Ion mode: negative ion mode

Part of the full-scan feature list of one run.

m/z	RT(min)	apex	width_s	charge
597.643	18.59	7.1e0	8	-
389.816	18.59	6.1e0	10	-
590.576	18.60	8.1e0	7	-
230.821	18.60	8.1e0	9	-
423.710	18.60	7.4e0	6	-
394.817	18.62	1.8e1	9	-
145.897	18.62	1.4e1	10	-
219.826	18.62	1.0e1	7	-
595.662	18.62	5.1e0	7	-
148.898	18.64	1.3e1	8	-
356.711	18.64	8.1e0	9	-
393.827	18.65	1.6e1	7	-
442.674	18.65	8.1e0	9	-
451.671	18.67	8.1e0	6	-
242.862	18.67	8.1e0	7	-
189.886	18.67	5.1e0	8	-
303.784	18.69	2.4e1	14	-
589.631	18.69	9.5e0	9	-
190.887	18.69	9.1e0	6	-
405.711	18.71	9.1e0	14	-
247.940	18.72	2.1e1	9	-
216.827	18.72	1.8e1	9	-
300.781	18.74	1.9e1	8	-
299.789	18.74	1.7e1	7	-
217.822	18.74	1.2e1	10	-
218.831	18.76	2.0e1	9	-
190.926	18.76	7.4e0	12	-
482.741	18.76	4.2e0	7	-
298.789	18.79	1.7e1	15	-
116.930	18.84	8.1e0	14	-
163.887	18.84	5.1e0	11	-
452.677	18.86	1.1e1	8	-
450.758	18.86	7.1e0	9	-
505.610	18.86	6.1e0	7	-
503.692	18.86	5.1e0	9	-
103.919	18.91	7.4e0	7	-
125.873	18.91	5.1e0	11	-
236.820	18.91	5.1e0	8	-
215.822	18.93	1.1e1	8	-
174.868	18.93	8.1e0	8	-
